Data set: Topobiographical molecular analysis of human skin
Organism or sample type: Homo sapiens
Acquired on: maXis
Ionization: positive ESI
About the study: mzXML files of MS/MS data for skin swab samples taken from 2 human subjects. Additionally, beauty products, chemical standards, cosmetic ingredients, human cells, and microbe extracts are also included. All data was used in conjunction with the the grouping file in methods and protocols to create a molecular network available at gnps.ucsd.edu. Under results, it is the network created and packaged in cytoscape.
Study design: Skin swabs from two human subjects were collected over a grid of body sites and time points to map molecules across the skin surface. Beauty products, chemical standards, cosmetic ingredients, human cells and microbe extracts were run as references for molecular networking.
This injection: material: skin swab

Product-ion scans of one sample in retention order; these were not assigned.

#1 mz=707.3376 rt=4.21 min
    (365.136,100)
    (366.137,26)
    (105.069,11)
    (365.188,10)
    (660.061,10)
    (416.164,9)
    (164.074,9)
    (137.091,8)
    (243.160,8)
    (193.126,8)
    (516.999,8)
    (536.616,8)
    (197.014,8)
    (399.161,8)

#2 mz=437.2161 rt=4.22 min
    (377.158,100)
    (378.162,42)
    (435.273,42)
    (235.135,27)
    (435.244,27)
    (317.136,23)
    (295.155,17)
    (119.088,13)
    (142.078,12)
    (237.149,11)
    (236.136,9)
    (100.992,9)
    (209.087,9)
    (251.127,9)

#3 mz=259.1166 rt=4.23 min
    (164.076,100)
    (257.248,79)
    (167.142,73)
    (245.069,71)
    (231.047,48)
    (105.032,45)
    (248.085,45)
    (113.061,43)
    (245.045,43)
    (127.112,41)
    (155.104,41)
    (163.080,41)
    (245.105,41)
    (180.108,39)

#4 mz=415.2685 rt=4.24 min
    (227.128,100)
    (171.103,83)
    (189.112,71)
    (125.094,58)
    (261.111,56)
    (397.223,49)
    (123.043,27)
    (399.075,23)
    (153.092,22)
    (135.117,20)
    (236.097,20)
    (107.091,19)
    (106.089,18)
    (330.137,18)

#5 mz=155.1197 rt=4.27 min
    (109.102,100)
    (137.097,31)
    (110.102,13)
    (95.048,10)
    (119.087,10)
    (109.065,8)
    (105.035,8)
    (106.994,8)
    (138.101,8)
    (127.002,7)
    (153.092,7)
    (99.047,7)
    (101.949,6)
    (107.081,6)

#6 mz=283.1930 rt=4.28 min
    (107.049,100)
    (189.126,25)
    (147.081,10)
    (108.058,8)
    (190.130,6)
    (191.059,5)
    (133.064,5)
    (123.078,4)
    (198.095,4)
    (120.092,4)
    (133.105,4)
    (223.117,4)
    (166.051,3)
    (173.098,3)

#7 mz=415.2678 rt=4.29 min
    (227.127,100)
    (171.101,74)
    (125.097,42)
    (397.223,41)
    (189.112,35)
    (261.112,26)
    (398.223,18)
    (107.083,17)
    (97.100,14)
    (228.132,12)
    (399.235,11)
    (382.234,10)
    (172.106,9)
    (413.256,9)

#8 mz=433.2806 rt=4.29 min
    (415.232,100)
    (227.128,86)
    (245.138,53)
    (397.221,31)
    (416.236,20)
    (228.132,10)
    (125.095,10)
    (171.100,10)
    (398.226,8)
    (246.141,7)
    (189.112,6)
    (417.241,6)
    (97.102,3)
    (245.074,3)

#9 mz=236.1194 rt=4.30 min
    (163.075,100)
    (105.033,39)
    (209.048,20)
    (234.083,18)
    (227.059,11)
    (185.080,10)
    (135.083,10)
    (183.029,10)
    (189.048,10)
    (191.175,10)
    (204.097,10)
    (153.020,9)
    (125.096,9)
    (139.000,9)

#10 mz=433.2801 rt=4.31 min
    (227.128,100)
    (415.233,85)
    (245.138,64)
    (397.222,31)
    (416.235,20)
    (189.113,9)
    (228.131,9)
    (171.102,7)
    (246.144,7)
    (125.096,7)
    (207.064,5)
    (398.226,5)
    (109.096,4)
    (431.237,4)

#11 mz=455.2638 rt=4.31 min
    (219.135,100)
    (193.090,88)
    (109.100,79)
    (121.101,73)
    (211.113,73)
    (229.067,73)
    (199.131,70)
    (276.174,70)
    (125.098,67)
    (149.060,67)
    (191.109,67)
    (286.078,67)
    (299.169,67)
    (331.113,67)

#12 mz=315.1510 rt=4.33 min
    (149.059,100)
    (105.033,32)
    (107.048,15)
    (150.063,12)
    (297.108,5)
    (121.098,5)
    (129.085,5)
    (160.065,5)
    (155.128,5)
    (230.078,5)
    (233.073,5)
    (294.209,5)
    (145.117,5)
    (221.111,5)

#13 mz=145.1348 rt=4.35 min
    (103.076,100)
    (104.009,44)
    (117.092,29)
    (115.076,25)
    (105.956,17)
    (109.101,17)
    (102.015,16)
    (113.058,16)
    (127.107,15)
    (137.101,14)
    (115.967,14)

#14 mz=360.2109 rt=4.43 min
    (163.075,100)
    (105.034,35)
    (164.081,15)
    (299.140,6)
    (106.036,5)
    (308.193,5)
    (221.093,5)
    (116.995,4)
    (150.106,4)
    (151.150,4)
    (207.099,4)
    (269.165,4)
    (177.057,4)
    (231.095,4)

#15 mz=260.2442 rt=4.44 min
    (106.086,100)
    (199.167,62)
    (242.210,23)
    (200.164,15)
    (137.133,9)
    (155.143,8)
    (251.111,7)
    (127.117,7)
    (119.081,7)
    (139.112,7)
    (163.106,7)
    (180.188,7)
    (95.083,6)
    (243.211,6)

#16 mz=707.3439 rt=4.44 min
    (365.136,100)
    (366.139,40)
    (705.417,8)
    (261.105,7)
    (219.132,7)
    (237.146,7)
    (539.202,5)
    (102.064,5)
    (419.208,5)
    (556.574,5)
    (574.388,5)
    (260.023,5)
    (289.183,5)
    (345.242,5)

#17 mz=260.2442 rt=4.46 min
    (106.085,100)
    (199.167,34)
    (243.222,22)
    (121.101,16)
    (242.215,14)
    (227.165,13)
    (125.098,12)
    (218.100,11)
    (244.141,11)
    (213.093,10)
    (191.128,10)
    (145.103,9)
    (196.094,9)
    (107.085,9)

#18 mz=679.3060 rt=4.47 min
    (365.136,100)
    (337.104,53)
    (366.139,23)
    (338.105,12)
    (367.147,7)
    (677.391,5)
    (335.172,4)
    (221.140,4)
    (266.179,4)
    (261.108,4)
    (335.218,3)
    (677.324,3)
    (195.098,3)
    (297.159,3)

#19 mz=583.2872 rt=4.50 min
    (155.103,100)
    (581.366,79)
    (128.062,64)
    (343.159,58)
    (365.134,58)
    (581.298,58)
    (95.052,41)
    (246.158,41)
    (121.040,38)
    (265.103,38)
    (359.183,38)
    (580.363,38)
    (135.117,37)
    (264.139,37)

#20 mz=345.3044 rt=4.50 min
    (163.075,100)
    (105.033,53)
    (226.217,24)
    (164.079,20)
    (99.045,6)
    (270.092,6)
    (338.992,6)
    (98.060,5)
    (292.173,5)
    (201.078,5)
    (291.197,5)
    (293.208,5)
    (167.111,5)
    (243.073,5)

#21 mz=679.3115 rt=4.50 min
    (365.136,100)
    (337.105,41)
    (366.141,21)
    (338.103,18)
    (339.176,10)
    (367.141,8)
    (159.119,6)
    (131.085,6)
    (107.073,5)
    (677.385,5)
    (339.119,5)
    (349.170,5)
    (661.382,5)
    (249.136,4)

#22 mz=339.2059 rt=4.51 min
    (337.104,100)
    (105.033,5)
    (337.202,4)
    (277.176,3)
    (165.094,3)
    (333.142,3)
    (111.114,3)
    (198.143,3)
    (294.236,3)
    (238.114,2)
    (257.969,2)
    (265.188,2)
    (297.104,2)
    (307.167,2)

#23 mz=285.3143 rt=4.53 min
    (240.233,100)
    (241.235,10)
    (135.117,2)

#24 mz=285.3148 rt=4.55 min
    (240.233,100)
    (241.235,12)
    (106.084,7)
    (249.184,5)
    (270.276,4)
    (153.129,3)
    (229.138,3)
    (181.988,3)
    (109.100,3)
    (144.009,3)
    (188.013,3)
    (220.192,3)
    (229.168,3)
    (135.117,3)

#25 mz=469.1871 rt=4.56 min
    (466.249,100)
    (233.081,83)
    (261.110,71)
    (449.248,65)
    (346.711,60)
    (145.097,54)
    (453.344,54)
    (435.276,52)
    (111.983,50)
    (231.141,50)
    (379.005,50)
    (449.345,48)
    (155.110,46)
    (169.044,46)

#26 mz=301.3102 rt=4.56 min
    (240.232,100)
    (241.234,18)
    (267.194,4)
    (113.057,4)
    (245.154,4)
    (242.095,3)
    (212.084,3)
    (265.180,3)
    (165.128,3)
    (240.113,3)
    (144.056,2)
    (198.084,2)
    (242.243,2)
    (265.220,2)

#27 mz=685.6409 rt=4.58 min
    (240.232,100)
    (343.294,65)
    (344.299,29)
    (241.232,16)
    (345.211,11)
    (242.234,10)
    (683.353,10)
    (299.171,9)
    (338.110,9)
    (365.271,9)
    (633.946,9)
    (296.078,9)
    (343.167,9)
    (110.072,8)

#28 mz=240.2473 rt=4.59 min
    (163.075,100)
    (105.034,62)
    (164.079,20)
    (106.039,14)
    (152.068,14)
    (201.123,12)
    (156.034,11)
    (223.166,11)
    (141.091,10)
    (149.135,10)
    (175.063,10)
    (123.046,9)
    (126.063,8)
    (160.985,8)

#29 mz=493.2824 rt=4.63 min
    (491.259,100)
    (247.141,87)
    (401.212,87)
    (491.298,84)
    (167.111,79)
    (420.259,79)
    (219.067,68)
    (261.110,68)
    (120.066,66)
    (211.176,66)
    (245.064,66)
    (490.254,66)
    (361.190,63)
    (362.203,63)

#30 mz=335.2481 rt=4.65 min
    (149.057,100)
    (150.063,87)
    (105.033,43)
    (333.204,37)
    (151.066,36)
    (272.109,36)
    (106.036,30)
    (177.127,30)
    (163.118,28)
    (243.157,27)
    (291.857,27)
    (317.176,27)
    (225.039,26)
    (245.191,26)

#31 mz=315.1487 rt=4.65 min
    (149.059,100)
    (105.034,39)
    (150.064,14)
    (280.267,13)
    (178.115,7)
    (309.664,7)
    (175.071,6)
    (97.023,6)
    (225.114,5)
    (273.163,5)
    (91.053,5)
    (144.989,5)
    (107.050,5)
    (209.167,5)

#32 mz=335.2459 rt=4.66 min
    (149.062,100)
    (150.062,90)
    (179.082,48)
    (105.036,45)
    (122.915,33)
    (253.173,33)
    (333.205,33)
    (254.126,30)
    (217.073,29)
    (237.106,28)
    (255.236,28)
    (213.082,27)
    (231.147,27)
    (253.090,27)

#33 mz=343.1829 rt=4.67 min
    (163.075,100)
    (105.034,49)
    (240.233,19)
    (164.077,19)
    (241.233,7)
    (335.163,6)
    (105.072,6)
    (111.078,6)
    (223.218,6)
    (262.092,6)
    (306.962,6)
    (145.099,5)
    (187.109,5)
    (201.148,5)

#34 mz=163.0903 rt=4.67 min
    (105.033,100)
    (133.098,9)
    (133.054,8)
    (147.050,8)
    (106.038,6)
    (101.946,5)

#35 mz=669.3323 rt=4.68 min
    (141.069,100)
    (228.146,90)
    (207.148,73)
    (429.186,73)
    (125.058,71)
    (177.060,68)
    (353.149,68)
    (133.087,66)
    (168.101,66)
    (464.273,63)
    (546.721,63)
    (123.082,61)
    (351.213,61)
    (587.803,61)

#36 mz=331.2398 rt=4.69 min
    (149.060,100)
    (105.033,23)
    (150.065,16)
    (171.100,9)
    (177.171,8)
    (279.193,8)
    (277.218,8)
    (189.113,7)
    (233.189,6)
    (179.103,6)
    (289.116,6)
    (145.097,6)
    (239.060,6)
    (152.827,6)

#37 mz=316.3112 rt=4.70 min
    (280.263,100)
    (149.060,82)
    (250.254,34)
    (281.266,28)
    (105.034,25)
    (298.276,22)
    (150.063,11)
    (123.115,11)
    (263.237,10)
    (197.186,8)
    (95.087,7)
    (278.247,7)
    (248.237,7)
    (214.217,6)

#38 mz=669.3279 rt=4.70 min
    (117.071,100)
    (169.101,98)
    (609.254,75)
    (227.142,67)
    (141.075,66)
    (316.280,58)
    (387.255,53)
    (129.070,52)
    (131.081,52)
    (280.260,52)
    (460.255,48)
    (473.802,47)
    (119.090,44)
    (365.195,44)

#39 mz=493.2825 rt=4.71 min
    (491.298,100)
    (179.143,98)
    (173.091,61)
    (181.123,61)
    (167.070,57)
    (207.137,57)
    (209.116,57)
    (247.084,57)
    (263.133,55)
    (393.178,55)
    (402.054,55)
    (233.161,52)
    (241.143,52)
    (244.035,52)

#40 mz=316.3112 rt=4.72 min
    (149.059,100)
    (280.261,48)
    (105.034,24)
    (150.063,10)
    (250.255,8)
    (125.096,8)
    (251.254,8)
    (281.267,7)
    (278.251,5)
    (298.274,5)
    (183.103,4)
    (296.094,4)
    (248.239,4)
    (278.084,4)

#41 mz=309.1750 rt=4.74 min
    (137.059,100)
    (161.058,69)
    (163.075,67)
    (277.123,55)
    (235.077,51)
    (185.097,47)
    (162.066,45)
    (131.086,43)
    (133.063,43)
    (291.195,43)
    (307.184,42)
    (236.079,40)
    (107.050,38)
    (191.108,37)

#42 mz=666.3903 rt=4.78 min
    (649.304,100)
    (155.070,68)
    (650.312,41)
    (173.081,19)
    (217.105,14)
    (99.043,12)
    (111.044,11)
    (127.075,10)
    (113.061,10)
    (149.092,9)
    (169.104,9)
    (218.107,8)
    (287.162,8)
    (527.250,8)

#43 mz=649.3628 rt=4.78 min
    (337.103,100)
    (155.070,67)
    (338.109,21)
    (365.132,19)
    (113.062,19)
    (646.380,16)
    (605.274,15)
    (647.313,11)
    (339.114,11)
    (527.257,11)
    (117.071,10)
    (364.227,10)
    (512.564,10)
    (153.085,10)

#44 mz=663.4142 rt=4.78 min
    (649.305,100)
    (155.071,41)
    (650.302,22)
    (217.109,14)
    (111.043,14)
    (173.081,12)
    (227.125,10)
    (156.072,10)
    (661.383,8)
    (627.349,8)
    (127.077,8)
    (194.091,8)
    (101.062,6)
    (99.047,6)

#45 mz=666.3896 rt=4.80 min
    (649.308,100)
    (155.071,39)
    (650.314,21)
    (111.045,17)
    (217.109,17)
    (347.185,14)
    (156.079,13)
    (353.202,13)
    (663.377,11)
    (95.048,11)
    (143.084,10)
    (664.315,10)
    (227.135,9)
    (323.223,8)

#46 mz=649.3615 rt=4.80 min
    (337.104,100)
    (338.107,22)
    (335.217,16)
    (647.346,11)
    (149.060,10)
    (155.071,10)
    (433.216,9)
    (217.106,8)
    (99.043,8)
    (282.936,8)
    (353.198,8)
    (337.058,8)
    (512.609,7)
    (613.357,7)

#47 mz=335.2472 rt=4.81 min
    (149.061,100)
    (150.063,65)
    (333.200,60)
    (163.088,35)
    (279.226,35)
    (201.168,32)
    (165.127,29)
    (195.057,29)
    (106.037,28)
    (151.067,28)
    (181.064,28)
    (183.087,28)
    (223.083,28)
    (250.148,28)

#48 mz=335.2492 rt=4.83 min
    (333.201,100)
    (149.057,61)
    (150.063,49)
    (151.063,36)
    (313.199,34)
    (333.166,28)
    (177.095,26)
    (116.055,25)
    (149.094,25)
    (219.143,25)
    (133.105,24)
    (164.079,24)
    (205.053,24)
    (209.118,24)

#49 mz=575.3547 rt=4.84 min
    (337.105,100)
    (365.135,74)
    (227.126,48)
    (387.198,47)
    (261.109,44)
    (557.296,41)
    (401.220,35)
    (539.285,33)
    (415.231,33)
    (213.111,26)
    (397.216,26)
    (388.205,21)
    (521.272,21)
    (338.108,18)

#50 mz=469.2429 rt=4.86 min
    (91.054,100)
    (147.121,85)
    (433.267,52)
    (261.109,48)
    (163.057,44)
    (221.111,44)
    (119.085,43)
    (399.300,43)
    (417.260,41)
    (453.311,41)
    (167.070,39)
    (213.087,39)
    (233.076,39)
    (409.180,39)

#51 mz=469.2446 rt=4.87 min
    (409.187,100)
    (147.119,57)
    (119.084,50)
    (283.153,49)
    (410.194,46)
    (105.070,41)
    (220.080,41)
    (222.043,39)
    (235.157,36)
    (349.159,36)
    (467.296,36)
    (143.082,34)
    (310.679,34)
    (353.101,34)

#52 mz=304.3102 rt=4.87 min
    (256.261,100)
    (213.116,41)
    (267.124,39)
    (203.172,36)
    (136.090,35)
    (263.136,35)
    (286.272,35)
    (251.241,33)
    (131.001,32)
    (161.136,32)
    (113.058,30)
    (145.087,30)
    (153.031,30)
    (228.077,30)

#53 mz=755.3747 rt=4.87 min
    (338.116,100)
    (753.299,93)
    (117.066,88)
    (131.084,86)
    (365.137,81)
    (167.084,74)
    (195.111,74)
    (323.112,74)
    (395.890,67)
    (539.313,67)
    (104.049,65)
    (137.091,65)
    (465.696,63)
    (181.056,60)

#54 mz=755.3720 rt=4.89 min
    (365.135,100)
    (183.116,90)
    (117.070,81)
    (351.187,81)
    (145.102,79)
    (253.157,76)
    (275.125,74)
    (147.115,71)
    (200.090,69)
    (462.129,69)
    (166.077,64)
    (529.354,64)
    (129.072,62)
    (163.080,62)

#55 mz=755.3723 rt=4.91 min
    (253.160,100)
    (254.166,77)
    (105.070,64)
    (515.245,59)
    (572.094,52)
    (195.123,50)
    (267.251,50)
    (180.113,48)
    (195.012,48)
    (146.097,46)
    (299.092,46)
    (128.068,45)
    (209.138,45)
    (685.311,45)

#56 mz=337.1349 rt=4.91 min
    (335.218,100)
    (321.168,36)
    (270.161,33)
    (324.125,24)
    (163.116,23)
    (213.160,23)
    (175.068,22)
    (159.001,21)
    (285.214,21)
    (307.098,21)
    (180.995,20)
    (121.097,19)
    (181.048,19)
    (319.161,19)

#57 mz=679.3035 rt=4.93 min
    (365.135,100)
    (337.104,35)
    (366.139,17)
    (339.110,9)
    (338.110,7)
    (125.096,7)
    (455.515,4)
    (530.292,4)
    (199.137,4)
    (209.147,4)
    (335.221,4)
    (323.124,4)
    (364.195,4)
    (459.274,4)

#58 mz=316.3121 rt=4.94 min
    (149.060,100)
    (298.274,28)
    (105.032,15)
    (150.063,12)
    (189.109,11)
    (299.274,11)
    (281.270,10)
    (280.263,9)
    (262.250,8)
    (106.035,6)
    (263.196,5)
    (181.160,5)
    (121.099,5)
    (183.138,5)

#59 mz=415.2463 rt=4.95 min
    (119.085,100)
    (120.090,27)
    (135.077,14)
    (111.042,13)
    (133.061,11)
    (117.069,10)
    (234.036,9)
    (399.260,9)
    (398.299,8)
    (103.054,8)
    (107.088,8)
    (372.196,8)
    (169.060,7)
    (213.215,7)

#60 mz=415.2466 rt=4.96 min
    (119.086,100)
    (120.089,20)
    (135.080,15)
    (281.140,9)
    (149.024,7)
    (342.192,6)
    (237.128,5)
    (323.155,4)
    (351.265,4)
    (167.111,4)
    (221.117,4)
    (317.172,4)
    (129.057,4)
    (177.094,4)

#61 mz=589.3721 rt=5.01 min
    (401.216,100)
    (415.232,61)
    (553.300,46)
    (383.206,46)
    (227.128,45)
    (571.312,40)
    (213.111,38)
    (572.311,35)
    (397.224,23)
    (384.208,20)
    (402.219,20)
    (125.096,15)
    (554.307,15)
    (228.129,13)

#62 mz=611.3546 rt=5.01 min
    (609.319,100)
    (333.205,82)
    (337.104,80)
    (251.158,61)
    (202.077,59)
    (360.257,57)
    (225.135,55)
    (365.229,53)
    (95.083,51)
    (120.077,51)
    (117.068,49)
    (255.174,49)
    (262.169,49)
    (573.159,49)

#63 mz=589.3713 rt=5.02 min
    (401.216,100)
    (571.309,53)
    (553.299,53)
    (397.220,49)
    (227.128,48)
    (415.232,47)
    (383.205,33)
    (125.097,27)
    (213.113,27)
    (572.317,20)
    (402.218,19)
    (554.298,16)
    (384.211,13)
    (111.078,10)

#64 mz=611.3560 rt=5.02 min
    (107.085,100)
    (97.100,81)
    (609.329,72)
    (267.154,70)
    (159.043,67)
    (209.061,65)
    (296.149,63)
    (169.086,60)
    (175.029,60)
    (129.076,58)
    (171.100,58)
    (245.133,58)
    (275.154,58)
    (402.219,58)

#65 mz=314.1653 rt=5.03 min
    (149.059,100)
    (150.063,17)
    (105.033,16)
    (297.197,7)
    (299.075,7)
    (141.124,6)
    (117.066,6)
    (303.741,6)
    (312.262,6)
    (221.185,5)
    (292.221,5)
    (294.221,5)
    (115.947,5)
    (252.067,5)

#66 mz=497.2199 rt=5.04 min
    (261.113,100)
    (480.310,35)
    (495.265,34)
    (139.117,30)
    (241.189,30)
    (164.184,29)
    (494.695,29)
    (285.053,28)
    (155.106,27)
    (315.104,27)
    (381.101,27)
    (389.665,27)
    (119.088,26)
    (169.122,26)

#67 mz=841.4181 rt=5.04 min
    (279.175,100)
    (167.088,87)
    (261.146,87)
    (339.195,82)
    (542.227,82)
    (107.046,79)
    (378.243,79)
    (421.196,79)
    (601.265,79)
    (225.203,76)
    (440.509,76)
    (169.086,71)
    (187.114,71)
    (206.116,71)

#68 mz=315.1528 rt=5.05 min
    (149.059,100)
    (105.033,39)
    (150.063,23)
    (279.231,13)
    (123.113,8)
    (230.108,7)
    (123.045,7)
    (133.100,7)
    (151.153,6)
    (233.105,6)
    (269.266,6)
    (135.083,6)
    (150.033,6)
    (155.104,6)

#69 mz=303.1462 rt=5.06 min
    (105.033,100)
    (254.151,77)
    (113.094,67)
    (236.073,67)
    (121.105,64)
    (186.004,64)
    (274.149,62)
    (276.065,62)
    (113.056,59)
    (195.065,59)
    (207.171,59)
    (253.223,59)
    (115.097,56)
    (137.019,56)

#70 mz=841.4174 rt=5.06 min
    (481.230,100)
    (281.156,77)
    (339.190,65)
    (119.083,61)
    (541.235,61)
    (421.203,60)
    (337.102,58)
    (661.311,55)
    (838.395,53)
    (280.170,50)
    (183.110,48)
    (195.112,48)
    (640.301,47)
    (115.058,44)

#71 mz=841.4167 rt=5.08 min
    (221.132,100)
    (229.128,89)
    (279.172,81)
    (227.102,77)
    (167.083,64)
    (481.219,62)
    (640.300,62)
    (143.084,57)
    (601.251,57)
    (760.326,57)
    (826.954,57)
    (839.348,57)
    (579.690,53)
    (605.338,53)

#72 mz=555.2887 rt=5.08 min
    (143.084,100)
    (131.085,91)
    (117.068,87)
    (105.068,78)
    (331.193,74)
    (337.107,74)
    (519.322,74)
    (535.308,59)
    (134.073,57)
    (329.216,57)
    (399.181,57)
    (121.066,54)
    (207.096,54)
    (109.063,52)

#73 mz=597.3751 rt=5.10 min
    (595.346,100)
    (365.134,50)
    (125.092,48)
    (355.166,41)
    (389.241,28)
    (275.113,26)
    (166.085,23)
    (311.125,22)
    (427.105,22)
    (225.147,22)
    (249.093,22)
    (337.175,22)
    (366.138,22)
    (577.409,22)

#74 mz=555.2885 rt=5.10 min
    (245.137,100)
    (495.223,76)
    (539.349,71)
    (145.099,69)
    (243.157,66)
    (187.101,58)
    (144.078,56)
    (153.092,56)
    (273.196,54)
    (117.068,53)
    (131.086,53)
    (139.078,53)
    (135.085,49)
    (470.277,49)

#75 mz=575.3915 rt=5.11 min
    (387.239,100)
    (557.330,100)
    (227.127,81)
    (539.322,69)
    (337.105,69)
    (369.227,52)
    (415.231,51)
    (540.322,33)
    (388.239,31)
    (261.110,31)
    (245.139,30)
    (365.137,26)
    (558.338,25)
    (416.236,21)

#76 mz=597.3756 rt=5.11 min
    (563.325,100)
    (595.349,86)
    (199.070,81)
    (227.125,79)
    (594.335,74)
    (222.016,67)
    (568.547,64)
    (163.075,62)
    (355.687,62)
    (365.134,62)
    (129.072,60)
    (147.040,60)
    (209.052,60)
    (229.156,60)

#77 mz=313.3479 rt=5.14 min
    (149.059,100)
    (268.264,32)
    (105.032,25)
    (150.064,20)
    (279.233,15)
    (269.268,10)
    (121.096,9)
    (295.192,9)
    (295.226,8)
    (189.026,8)
    (311.181,7)
    (137.131,7)
    (193.093,7)
    (195.173,7)

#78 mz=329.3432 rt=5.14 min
    (268.264,100)
    (149.060,73)
    (105.033,25)
    (269.267,16)
    (121.070,9)
    (127.116,9)
    (194.092,9)
    (142.071,8)
    (99.043,8)
    (153.090,8)
    (209.150,8)
    (120.097,8)
    (196.141,8)
    (259.206,7)

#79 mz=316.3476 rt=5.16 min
    (149.060,100)
    (105.033,24)
    (279.232,14)
    (314.324,12)
    (269.268,11)
    (150.064,8)
    (300.289,7)
    (167.037,5)
    (283.177,5)
    (171.082,5)
    (171.119,5)
    (205.096,5)
    (214.145,5)
    (99.081,4)

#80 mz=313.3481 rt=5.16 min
    (149.059,100)
    (268.262,49)
    (105.032,35)
    (279.230,15)
    (294.281,13)
    (150.063,13)
    (214.148,9)
    (182.936,9)
    (239.128,9)
    (310.172,9)
    (106.037,9)
    (226.204,8)
    (293.691,8)
    (109.105,8)

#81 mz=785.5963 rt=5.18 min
    (268.264,100)
    (371.327,46)
    (269.268,25)
    (372.331,23)
    (437.194,12)
    (415.213,7)
    (434.684,7)
    (373.335,7)
    (186.916,6)
    (337.106,6)
    (438.215,6)
    (239.142,6)
    (314.793,5)
    (367.151,5)

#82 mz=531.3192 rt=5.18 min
    (119.086,100)
    (133.064,15)
    (135.077,13)
    (307.121,12)
    (120.088,12)
    (263.127,12)
    (311.241,11)
    (397.194,11)
    (153.092,11)
    (310.235,10)
    (103.058,9)
    (352.272,9)
    (192.102,9)
    (292.119,9)

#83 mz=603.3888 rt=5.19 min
    (415.234,100)
    (585.326,58)
    (227.127,52)
    (397.222,47)
    (567.318,38)
    (416.238,29)
    (586.329,19)
    (125.095,19)
    (398.227,15)
    (365.136,14)
    (568.320,12)
    (549.314,11)
    (107.085,7)
    (228.132,7)

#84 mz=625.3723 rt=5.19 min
    (337.104,100)
    (338.108,40)
    (415.243,16)
    (337.234,15)
    (335.215,15)
    (125.098,13)
    (209.045,11)
    (211.096,11)
    (623.376,11)
    (227.130,10)
    (339.110,10)
    (209.118,9)
    (247.095,9)
    (310.237,9)

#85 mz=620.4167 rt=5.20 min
    (415.231,100)
    (227.127,54)
    (337.105,48)
    (585.326,47)
    (397.222,32)
    (586.328,27)
    (125.093,26)
    (567.316,26)
    (568.321,22)
    (398.219,15)
    (603.340,15)
    (604.374,11)
    (416.236,11)
    (97.104,11)

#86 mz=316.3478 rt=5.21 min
    (149.060,100)
    (105.033,32)
    (150.064,12)
    (261.046,7)
    (119.085,7)
    (195.132,7)
    (280.230,7)
    (255.220,7)
    (106.088,7)
    (171.030,7)
    (261.220,7)
    (150.135,6)
    (159.033,6)
    (165.164,6)

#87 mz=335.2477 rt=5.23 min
    (149.060,100)
    (150.065,88)
    (302.122,36)
    (317.207,33)
    (151.066,32)
    (167.070,32)
    (259.049,32)
    (327.174,31)
    (150.084,29)
    (157.098,29)
    (223.132,29)
    (313.127,29)
    (101.024,28)
    (141.091,28)

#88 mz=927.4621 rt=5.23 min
    (305.189,100)
    (923.005,100)
    (567.252,95)
    (141.075,80)
    (924.421,79)
    (925.355,79)
    (507.228,75)
    (191.100,72)
    (167.091,69)
    (145.099,67)
    (193.105,62)
    (117.070,61)
    (924.010,59)
    (105.071,56)

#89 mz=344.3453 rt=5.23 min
    (163.075,100)
    (105.034,63)
    (164.079,18)
    (308.294,17)
    (106.038,9)
    (207.964,9)
    (309.304,8)
    (293.190,5)
    (165.081,5)
    (342.243,5)
    (139.110,5)
    (153.092,5)
    (178.077,5)
    (230.171,4)

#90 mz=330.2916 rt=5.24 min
    (149.060,100)
    (105.034,29)
    (277.215,25)
    (295.225,22)
    (150.062,18)
    (99.079,16)
    (196.141,14)
    (296.231,13)
    (171.098,13)
    (243.218,9)
    (278.214,9)
    (279.186,9)
    (131.084,9)
    (147.117,9)

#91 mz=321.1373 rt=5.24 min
    (133.062,100)
    (176.083,89)
    (216.111,81)
    (177.090,70)
    (198.106,68)
    (243.111,67)
    (193.084,65)
    (319.195,61)
    (105.073,56)
    (151.077,53)
    (138.070,49)
    (191.088,49)
    (281.123,49)
    (303.669,49)
